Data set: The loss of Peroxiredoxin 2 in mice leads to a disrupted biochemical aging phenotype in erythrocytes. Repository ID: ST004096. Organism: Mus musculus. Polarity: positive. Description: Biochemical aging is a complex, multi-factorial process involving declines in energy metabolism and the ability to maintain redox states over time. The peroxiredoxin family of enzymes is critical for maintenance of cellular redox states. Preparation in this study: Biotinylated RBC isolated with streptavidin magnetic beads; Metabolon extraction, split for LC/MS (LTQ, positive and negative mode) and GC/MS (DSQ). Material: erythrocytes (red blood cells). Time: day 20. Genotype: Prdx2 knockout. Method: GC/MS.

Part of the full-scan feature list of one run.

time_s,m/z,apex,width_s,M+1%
233,56.1,4.4e5,1,-
233,57.2,3.3e5,2,-
233,115.1,1.2e6,2,8
233,100.1,3.8e5,1,12
234,281.2,4.2e5,2,-
234,105.1,3.4e5,1,-
237,75.0,7.5e5,2,-
237,157.2,3.1e5,1,15
237,129.0,2.9e5,1,-
244,76.1,3.0e5,2,-
245,73.0,1.5e7,1,8
245,147.1,1.1e7,1,16
245,77.0,2.2e6,1,7
245,151.1,2.1e6,1,15
245,262.2,2.0e6,1,-
245,72.1,1.6e6,1,-
245,100.0,1.3e6,1,9
245,131.1,9.3e5,1,-
245,266.1,9.2e5,1,28
245,263.2,6.6e5,1,-
245,221.1,6.5e5,1,26
245,150.2,5.2e5,1,-
245,168.0,4.3e5,1,-
245,59.1,4.1e5,1,11
245,133.0,4.1e5,1,-
245,158.0,3.8e5,1,-
245,144.9,3.5e5,2,-
245,224.1,2.9e5,1,23
245,117.0,2.8e5,1,-
245,71.2,2.8e5,1,-
245,174.1,2.0e6,1,20
246,72.2,4.6e5,5,-
249,208.1,3.1e5,2,-
249,207.1,1.2e6,2,-
251,206.7,3.2e5,2,-
253,86.1,9.8e5,1,4
253,72.4,4.7e5,2,-
254,72.0,2.8e5,4,-
258,207.1,1.2e6,2,19
260,174.1,2.1e6,1,-
260,130.1,1.7e6,1,-
260,100.1,3.2e5,1,-
260,70.1,3.1e5,1,-
261,189.2,4.5e5,1,-
261,66.0,2.4e6,1,12
261,116.1,1.3e6,2,-
261,192.1,1.2e6,1,-
261,193.2,4.8e5,1,12
261,188.1,2.9e5,3,-
261,73.0,3.5e7,1,9
261,147.0,2.9e7,1,16
261,117.0,2.3e7,1,10
261,191.1,4.6e6,1,-
261,190.2,3.4e6,1,-
261,72.1,2.8e6,1,-
261,133.1,1.9e6,1,17
261,59.1,1.5e6,1,-
261,145.7,1.3e6,1,-
261,88.1,9.9e5,1,-
261,131.1,9.7e5,1,-
261,219.1,9.3e5,1,22
261,71.2,8.2e5,1,-
261,58.1,8.1e5,1,-
261,115.2,6.6e5,1,-
261,55.1,6.2e5,1,-
261,101.1,5.8e5,1,-
261,87.1,5.2e5,1,-
261,102.1,4.9e5,1,-
261,132.1,4.7e5,1,-
261,144.8,3.8e5,1,-
261,61.1,3.7e5,1,10
261,144.1,3.1e5,1,-
261,203.1,2.9e5,1,17
261,57.1,2.8e5,1,-
264,72.5,4.0e5,3,-
265,221.2,5.6e5,1,25
267,72.1,5.4e5,1,-
268,73.0,4.6e6,1,9
268,103.1,6.4e5,1,10
268,192.2,4.8e5,2,-
268,225.2,3.1e5,1,-
270,75.0,7.4e5,2,-
270,160.0,3.1e5,2,9
281,143.1,3.1e6,1,19
281,75.0,1.2e6,1,-
281,188.2,6.5e5,1,-
281,70.1,6.3e5,1,-
281,72.1,6.2e5,1,-
281,142.3,3.8e5,1,-
281,59.1,3.1e5,1,-
281,203.3,2.9e5,1,-
283,84.2,7.3e5,2,-
283,86.1,4.5e7,1,5
283,73.0,1.8e7,1,11
283,77.0,6.4e6,1,9
283,198.1,5.9e6,1,11
283,85.1,5.4e6,1,-
283,58.1,3.9e6,1,-
283,72.1,3.4e6,1,-
283,56.1,2.9e6,1,-
283,57.1,2.1e6,1,-
283,120.0,1.3e6,1,11
283,127.1,1.2e6,1,15
283,130.1,9.0e5,1,-
283,170.0,7.6e5,1,12
283,71.1,7.5e5,1,-
283,69.0,6.3e5,2,-
283,255.1,5.9e5,1,12
283,59.1,5.4e5,1,-
283,55.2,5.2e5,2,-
283,76.0,5.1e5,2,-
283,83.7,5.0e5,1,-
283,197.2,4.7e5,2,-
283,54.1,3.9e5,2,-
283,113.1,3.7e5,1,-
283,143.0,3.4e5,1,18
284,70.1,1.8e6,1,-
285,116.1,4.7e6,1,10
285,147.1,1.2e6,1,13
285,114.8,3.3e5,2,-
285,115.3,4.6e5,1,-
286,170.1,4.4e5,1,18
286,69.0,2.8e5,1,-
291,75.0,1.1e6,2,-
291,67.1,8.8e5,1,10
291,55.1,8.4e5,1,-
291,82.1,8.0e5,1,-
291,81.2,7.2e5,1,-
291,59.1,3.8e5,2,-
291,83.1,3.3e5,1,-
291,54.2,2.8e5,2,-
293,73.0,3.1e6,1,-
293,143.1,2.0e6,1,16
293,74.1,4.7e5,1,-
293,72.1,3.7e5,5,-
293,70.0,3.7e5,1,-
293,188.3,3.2e5,1,-
295,102.1,2.1e6,1,14
295,147.1,1.4e6,1,16
295,101.4,3.2e5,1,-
301,130.1,5.6e5,1,-
301,174.1,4.6e5,2,13
301,188.2,4.5e5,1,-
301,72.1,3.8e5,2,-
301,174.3,2.8e5,2,22
302,267.0,2.3e6,1,27
302,355.1,2.1e6,1,36
302,73.0,5.2e6,1,12
305,158.1,1.2e6,1,14
305,116.1,4.0e5,1,-
305,72.3,4.1e5,2,-
306,147.1,7.9e5,3,-
307,191.1,5.8e5,1,-
313,192.1,3.4e5,1,-
318,281.1,2.9e5,1,23
319,92.1,2.1e6,1,10
319,148.1,1.2e6,1,14
319,147.1,9.4e5,2,-
319,78.0,3.2e5,1,-
319,105.0,3.0e5,1,-
319,90.3,2.8e5,2,-
319,91.1,3.5e6,1,-
319,77.0,5.5e5,2,-
319,65.1,3.9e5,1,-
322,188.2,3.7e5,1,19
323,241.1,3.1e5,2,16
325,245.1,3.2e5,1,29
325,171.1,2.8e5,1,18
325,73.0,5.3e6,1,9
325,221.1,1.7e6,1,24
325,147.1,1.5e6,1,17
325,248.1,4.8e5,1,18
325,225.1,4.5e5,1,19
325,336.1,3.5e5,1,35
325,151.1,2.8e5,1,14
325,72.2,2.9e5,4,-
327,99.1,4.2e5,2,-
327,84.2,4.1e5,2,14
327,126.2,1.3e6,2,15
327,71.1,7.1e5,2,-
327,56.1,5.0e5,2,-
327,70.1,3.7e5,2,-
327,84.0,3.2e5,2,-
334,73.1,3.3e6,1,12
334,221.1,2.4e6,1,26
334,225.1,1.2e6,1,23
334,72.3,9.3e5,1,-
334,207.1,7.9e5,3,-
334,248.1,5.0e5,1,-
334,224.2,3.3e5,1,-
338,73.0,6.0e6,1,8
338,147.1,2.2e6,1,-
338,151.2,6.7e5,1,16
338,192.1,5.5e5,1,23
338,77.0,4.8e5,2,-
338,103.1,4.8e5,2,-
338,148.2,4.4e5,1,-
338,174.2,3.7e5,1,-
338,149.1,3.0e5,1,-
338,72.0,4.6e5,2,-
